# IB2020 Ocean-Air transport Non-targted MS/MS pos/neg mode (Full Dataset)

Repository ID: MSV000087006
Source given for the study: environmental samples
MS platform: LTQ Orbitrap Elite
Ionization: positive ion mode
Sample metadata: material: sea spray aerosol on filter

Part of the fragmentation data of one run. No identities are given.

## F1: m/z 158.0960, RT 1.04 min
mass/charge	Relative intensity
158.0958	100
125.0020	13
106.9914	3
97.0071	2
148.0179	1

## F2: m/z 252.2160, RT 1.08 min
mass/charge	Relative intensity
234.1113	100
188.0916	62
237.0812	44
199.0629	41
234.1479	37
228.9817	29
206.1165	28
127.1221	27
73.0308	26
74.9198	26
57.0826	26
169.0513	25
217.8881	25
220.0976	25

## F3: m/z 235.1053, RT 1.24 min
mass/charge	Relative intensity
235.1063	100
151.0385	44
111.0531	16
217.1222	2
131.9736	2

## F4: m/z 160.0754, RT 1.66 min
mass/charge	Relative intensity
160.0753	100
129.9520	1

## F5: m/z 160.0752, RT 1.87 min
mass/charge	Relative intensity
160.0753	100
160.0859	15
160.1105	12

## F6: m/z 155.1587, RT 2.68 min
mass/charge	Relative intensity
155.1587	100
121.0977	73
92.0601	28
91.0538	16

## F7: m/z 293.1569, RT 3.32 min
mass/charge	Relative intensity
293.1568	100
171.1203	81
275.1465	5
172.1238	4

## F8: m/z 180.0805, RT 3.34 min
mass/charge	Relative intensity
180.0809	100
137.0831	1
138.0910	1
120.0805	1
148.1119	1
162.0907	1
165.0784	1
136.0753	1
162.1270	1

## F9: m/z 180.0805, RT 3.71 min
mass/charge	Relative intensity
180.0804	100
162.1273	1
120.0805	1

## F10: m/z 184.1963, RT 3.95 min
mass/charge	Relative intensity
184.1973	100
101.1148	2
102.1192	1

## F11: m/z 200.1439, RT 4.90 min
mass/charge	Relative intensity
200.1430	100
155.1426	2
182.1539	1

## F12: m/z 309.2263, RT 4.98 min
mass/charge	Relative intensity
135.1639	100

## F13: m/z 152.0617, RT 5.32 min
mass/charge	Relative intensity
152.0618	100
145.0645	2
103.0538	1
146.0679	1
150.0464	1
127.0543	1

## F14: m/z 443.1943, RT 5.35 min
mass/charge	Relative intensity
277.0952	100
259.0847	44
443.1923	13
278.0986	7
300.1112	4
282.1003	4
241.0734	4

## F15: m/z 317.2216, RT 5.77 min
mass/charge	Relative intensity
317.2214	100
302.0415	20
289.0336	2
299.2115	1
303.0452	1

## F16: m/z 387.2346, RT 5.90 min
mass/charge	Relative intensity
387.2342	100

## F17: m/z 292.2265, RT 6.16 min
mass/charge	Relative intensity
292.2261	100
274.2158	5

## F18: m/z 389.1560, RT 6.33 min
mass/charge	Relative intensity
389.1561	100
371.1827	2
315.1181	1

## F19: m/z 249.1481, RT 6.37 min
mass/charge	Relative intensity
249.1457	100
231.1368	12
203.1422	5
189.1270	4
231.1012	4
207.1378	3
189.0906	3
217.0841	3
213.1271	3
231.1725	2
185.1324	2
203.1059	2
221.0981	2
191.1060	2
175.0751	2
165.0651	2
151.0752	2
165.0902	2

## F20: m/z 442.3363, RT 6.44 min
mass/charge	Relative intensity
87.0440	100

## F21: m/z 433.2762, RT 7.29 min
mass/charge	Relative intensity
433.2747	100
432.2637	35

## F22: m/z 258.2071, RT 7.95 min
mass/charge	Relative intensity
226.1796	100
163.1477	16
214.0409	15
242.0362	11
180.1740	11
238.0418	11
181.1580	9
228.0567	8
198.1857	7
190.0413	5
173.1323	5
222.0464	5
227.1643	5
255.0232	4

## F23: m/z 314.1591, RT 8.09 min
mass/charge	Relative intensity
241.1978	100
296.1665	84

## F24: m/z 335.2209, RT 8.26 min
mass/charge	Relative intensity
335.2180	100
289.2155	21
179.1062	18
271.2052	16
317.2087	14
133.1008	10
243.2100	6
243.1010	6
151.1115	4
99.0435	4
253.1945	4
201.1633	4
105.0331	3
207.1371	3
299.1979	2
215.1069	2
175.1476	2
161.1321	2

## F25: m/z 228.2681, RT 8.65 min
mass/charge	Relative intensity
228.2681	100
210.1845	1

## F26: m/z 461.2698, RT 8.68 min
mass/charge	Relative intensity
377.1752	100
461.2639	79
376.1675	18

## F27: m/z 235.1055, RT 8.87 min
mass/charge	Relative intensity
235.1059	100
151.0389	57
111.0534	23
152.0422	3

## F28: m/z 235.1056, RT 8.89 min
mass/charge	Relative intensity
235.1058	100
151.0388	47
111.0534	17

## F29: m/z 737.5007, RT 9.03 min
mass/charge	Relative intensity
737.5002	100

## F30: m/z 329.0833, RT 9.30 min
mass/charge	Relative intensity
329.0828	100
287.1995	5
311.1992	3
235.0411	3
287.1632	2
271.1693	2
207.1009	1
234.0394	1
253.0527	1
231.1085	1
233.0343	1
155.0759	1
193.1214	1
153.0684	1
229.1006	1
232.1439	1
149.0951	1
154.0719	1

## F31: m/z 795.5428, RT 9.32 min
mass/charge	Relative intensity
795.5421	100

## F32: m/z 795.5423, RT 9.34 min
mass/charge	Relative intensity
795.5416	100
795.6682	3

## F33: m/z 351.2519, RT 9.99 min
mass/charge	Relative intensity
351.2553	100
333.2420	37
283.2052	26
301.2156	20
333.2780	19
109.1008	17
123.1163	15
95.0849	15
135.1165	12
149.1319	10
273.2198	10
201.1625	10
121.1010	9
315.2334	9
319.2251	8
213.1276	8
181.1221	7
167.1427	7

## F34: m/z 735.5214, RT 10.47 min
mass/charge	Relative intensity
735.5204	100

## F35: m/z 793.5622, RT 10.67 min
mass/charge	Relative intensity
793.5625	100

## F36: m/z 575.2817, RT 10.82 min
mass/charge	Relative intensity
575.2820	100
455.3340	3
495.3215	1
355.2791	1

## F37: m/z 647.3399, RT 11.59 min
mass/charge	Relative intensity
647.3370	100
527.3901	3
528.3876	1
567.3806	1
517.3813	1
94.9772	1
391.9580	1
321.2400	1

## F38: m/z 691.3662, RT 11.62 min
mass/charge	Relative intensity
691.3652	100
571.4167	3
407.2004	1
125.1190	1
503.3619	1
572.4180	1
241.7305	1
217.1039	1
490.3163	1
303.3434	1
170.1773	1
327.0065	1
377.1836	1
391.2403	1
141.9294	1
113.9655	1
408.3200	1
187.2064	1

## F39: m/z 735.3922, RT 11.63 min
mass/charge	Relative intensity
735.3903	100
283.2614	7
615.4309	3
311.2924	3
324.3896	1
306.2394	1
90.0706	1
356.1783	1
444.9373	1
128.1297	1
701.5941	1
330.3442	1
327.2552	1
169.1900	1
69.0392	1
67.9852	1
90.0656	1
96.0705	1

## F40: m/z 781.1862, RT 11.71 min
mass/charge	Relative intensity
781.1847	100
274.1997	7
241.9587	6
158.0148	6
661.1929	6
608.6945	6
272.7834	6
304.6662	6
324.0569	6
338.3401	6
409.6580	5
73.9717	5
377.7704	5
90.0527	5
559.8621	5
415.4565	5
64.9684	5
116.8402	5

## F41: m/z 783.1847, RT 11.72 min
mass/charge	Relative intensity
783.1844	100
555.2192	55
270.9849	7
273.1780	7
227.1997	6
197.9979	5
684.5386	5
149.9894	4
740.6142	4
677.8979	3
510.8457	3
216.2684	3
202.9603	3
106.8822	3
728.2692	3
166.0392	3
329.0251	3
60.0671	3

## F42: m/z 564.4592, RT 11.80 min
mass/charge	Relative intensity
142.9384	100
74.9168	77
297.1329	70
207.0248	68
131.0918	65
216.8859	64
85.9581	62
484.4948	61
54.8915	58
137.9726	56
62.0653	55

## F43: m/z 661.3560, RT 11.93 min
mass/charge	Relative intensity
661.3463	100
489.3534	32
405.2237	10
467.3689	8
592.0068	7
147.1159	7
343.7220	6
330.6844	6
603.0613	6
253.3071	6
206.1615	6
597.7065	6
454.3351	6
142.0238	6
195.0981	6
646.5925	5
215.8781	5
156.1301	5

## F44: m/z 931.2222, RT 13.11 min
mass/charge	Relative intensity
931.2230	100
465.3280	7
721.9824	7
834.6348	7
235.1972	6
244.1673	6
589.9072	6
895.8350	6
91.0263	6
127.0319	6
115.9107	6
372.1805	6
125.9091	6
75.9258	6
194.1443	6

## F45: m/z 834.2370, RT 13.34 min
mass/charge	Relative intensity
299.0606	100
239.0943	81
355.0686	80
357.0672	57
167.0551	46
300.0616	42
356.0701	41
301.0582	40
359.0269	35
361.0260	29
91.0568	27
241.0917	24
240.0957	24
225.0423	23
360.0273	22
285.0088	20
417.0327	17
303.0190	16

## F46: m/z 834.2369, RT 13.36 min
mass/charge	Relative intensity
299.0609	100
239.0941	85
355.0681	73
167.0548	58
357.0666	51
301.0593	39
359.0267	37
300.0615	35
356.0694	34
225.0422	28
91.0569	27
361.0253	25
241.0915	24
360.0277	24
240.0945	22
285.0081	18
344.9721	16
373.0813	15

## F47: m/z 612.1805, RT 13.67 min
mass/charge	Relative intensity
357.0662	100
355.0682	60
239.0939	53
91.0568	42
299.0603	39
356.0689	37
301.0579	31
167.0547	29
241.0910	23
420.9911	20
285.0081	19
375.0769	19
240.0945	17
300.0606	16
287.0089	14
373.0788	11
303.0187	11
221.0830	10

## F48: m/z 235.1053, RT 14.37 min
mass/charge	Relative intensity
235.1059	100
151.0385	49
111.0531	17
217.1217	2
217.1578	2

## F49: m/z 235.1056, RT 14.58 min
mass/charge	Relative intensity
235.1059	100
151.0385	47
111.0531	17
217.1581	2

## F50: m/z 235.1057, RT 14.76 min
mass/charge	Relative intensity
235.1058	100
151.0384	48
111.0531	17
217.1205	2
217.1591	2

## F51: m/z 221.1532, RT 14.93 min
mass/charge	Relative intensity
221.1511	100
203.1428	17
203.0701	16
203.1071	16
179.1061	13
175.1114	13
193.0858	13
163.1110	12
161.1321	11
161.0590	11
161.0957	10
175.0743	10
179.0699	10
203.1807	10
165.0906	9
151.0753	8
120.9805	8
90.9765	6

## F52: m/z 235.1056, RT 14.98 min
mass/charge	Relative intensity
235.1062	100
151.0385	51
111.0532	19

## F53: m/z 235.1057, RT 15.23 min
mass/charge	Relative intensity
235.1042	100
151.0384	50
111.0530	15
217.1577	5
217.1203	5
189.0888	4
217.0839	4
193.1210	4
193.0831	3
164.1044	3
175.1103	3
188.1275	3
128.0682	2
179.1057	2
136.9826	2
147.1157	2
